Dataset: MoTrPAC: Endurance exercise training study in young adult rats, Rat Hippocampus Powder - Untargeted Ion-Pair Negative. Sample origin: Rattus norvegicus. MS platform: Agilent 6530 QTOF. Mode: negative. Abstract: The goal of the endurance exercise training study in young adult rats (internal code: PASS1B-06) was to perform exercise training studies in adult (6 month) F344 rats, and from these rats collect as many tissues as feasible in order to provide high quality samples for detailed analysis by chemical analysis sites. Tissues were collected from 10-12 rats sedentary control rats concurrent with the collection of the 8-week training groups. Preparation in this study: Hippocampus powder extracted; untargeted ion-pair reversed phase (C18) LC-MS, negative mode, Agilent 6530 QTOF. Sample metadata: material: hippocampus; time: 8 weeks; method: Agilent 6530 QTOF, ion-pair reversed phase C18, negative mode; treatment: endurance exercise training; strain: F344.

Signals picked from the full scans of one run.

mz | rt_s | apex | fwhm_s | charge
1127.092 | 439 | 2.0e3 | 7 | 1
358.946 | 439 | 2.0e3 | 8 | -
520.993 | 439 | 1.3e3 | 16 | -
498.986 | 439 | 1.3e3 | 13 | -
604.055 | 440 | 4.8e3 | 8 | 1
259.023 | 440 | 4.7e3 | 12 | -
629.128 | 440 | 1.9e3 | 8 | -
407.022 | 440 | 1.7e3 | 7 | -
344.025 | 440 | 1.4e3 | 9 | -
480.033 | 440 | 1.3e3 | 14 | -
724.012 | 440 | 1.3e3 | 8 | -
667.078 | 441 | 2.6e3 | 6 | -
420.017 | 441 | 1.8e3 | 9 | -
927.106 | 441 | 1.7e3 | 6 | -
864.087 | 441 | 1.7e3 | 5 | -
886.060 | 441 | 1.4e3 | 7 | -
502.015 | 442 | 2.2e3 | 7 | -
426.029 | 442 | 2.0e3 | 13 | -
173.010 | 442 | 2.0e3 | 7 | -
508.032 | 442 | 1.5e3 | 9 | -
442.004 | 442 | 1.2e3 | 12 | -
445.011 | 442 | 1.2e3 | 9 | -
949.088 | 442 | 1.2e3 | 6 | -
145.015 | 443 | 1.1e3 | 5 | -
580.984 | 444 | 1.4e3 | 26 | -
548.989 | 444 | 1.2e3 | 17 | -
423.000 | 446 | 2.3e3 | 11 | -
532.997 | 446 | 2.0e3 | 9 | -
574.044 | 447 | 1.6e3 | 8 | -
511.023 | 448 | 2.6e3 | 20 | -
536.094 | 448 | 1.5e3 | 12 | -
892.119 | 448 | 1.4e3 | 9 | -
552.063 | 449 | 2.2e3 | 8 | -
985.013 | 449 | 1.6e3 | 6 | -
442.997 | 449 | 1.5e3 | 11 | -
229.012 | 450 | 5.0e3 | 14 | -
465.002 | 450 | 2.5e3 | 4 | -
591.010 | 450 | 1.9e3 | 6 | -
601.106 | 450 | 1.9e3 | 6 | 1
741.041 | 450 | 1.3e3 | 10 | -
421.015 | 450 | 1.1e3 | 9 | -
481.011 | 451 | 5.0e3 | 9 | -
1008.011 | 451 | 2.0e3 | 9 | 1
580.128 | 451 | 1.6e3 | 10 | -
733.010 | 451 | 1.6e3 | 8 | -
524.996 | 451 | 1.6e3 | 9 | -
578.986 | 451 | 1.5e3 | 8 | -
711.031 | 451 | 1.4e3 | 5 | -
574.995 | 451 | 1.3e3 | 6 | -
518.987 | 451 | 1.3e3 | 8 | -
87.009 | 452 | 3.4e3 | 8 | -
350.109 | 452 | 2.4e3 | 8 | -
449.008 | 452 | 2.4e3 | 6 | -
550.112 | 452 | 1.8e3 | 7 | -
584.987 | 452 | 1.3e3 | 16 | -
339.010 | 453 | 1.8e3 | 9 | -
606.994 | 453 | 1.6e3 | 8 | -
600.980 | 453 | 1.4e3 | 17 | -
320.092 | 453 | 1.3e3 | 5 | -
502.994 | 454 | 1.5e3 | 7 | -
115.921 | 454 | 1.3e3 | 10 | -
415.011 | 454 | 1.2e3 | 14 | -
489.041 | 455 | 3.3e3 | 22 | -
171.987 | 455 | 2.5e3 | 14 | -
214.183 | 455 | 1.7e3 | 9 | -
474.966 | 455 | 1.2e3 | 15 | -
466.182 | 455 | 1.1e3 | 10 | -
763.023 | 456 | 1.6e3 | 14 | -
503.042 | 456 | 1.5e3 | 10 | -
630.985 | 456 | 1.3e3 | 23 | -
221.031 | 457 | 3.0e3 | 5 | -
473.031 | 457 | 2.6e3 | 5 | -
497.002 | 457 | 2.1e3 | 16 | -
456.995 | 457 | 1.8e3 | 13 | -
490.993 | 457 | 1.6e3 | 12 | -
533.002 | 457 | 1.5e3 | 16 | -
99.927 | 457 | 1.2e3 | 13 | -
451.046 | 457 | 1.2e3 | 7 | -
614.997 | 457 | 1.1e3 | 9 | -
214.181 | 458 | 2.6e3 | 15 | -
422.998 | 458 | 2.5e3 | 10 | -
463.012 | 458 | 2.2e3 | 15 | -
132.924 | 458 | 1.8e3 | 13 | -
522.970 | 458 | 1.4e3 | 12 | -
469.028 | 458 | 1.4e3 | 9 | -
654.990 | 458 | 1.2e3 | 17 | -
393.018 | 458 | 1.2e3 | 20 | -
116.929 | 459 | 4.2e3 | 17 | -
572.990 | 459 | 1.9e3 | 19 | -
538.996 | 459 | 1.5e3 | 5 | -
579.007 | 459 | 1.4e3 | 8 | -
454.173 | 459 | 1.3e3 | 13 | -
408.988 | 459 | 1.3e3 | 11 | -
398.983 | 459 | 1.2e3 | 15 | -
505.001 | 460 | 2.7e3 | 13 | -
587.003 | 460 | 2.2e3 | 11 | -
374.992 | 460 | 1.8e3 | 10 | -
296.184 | 460 | 1.7e3 | 9 | -
387.025 | 460 | 1.5e3 | 11 | -
303.032 | 460 | 1.3e3 | 11 | -
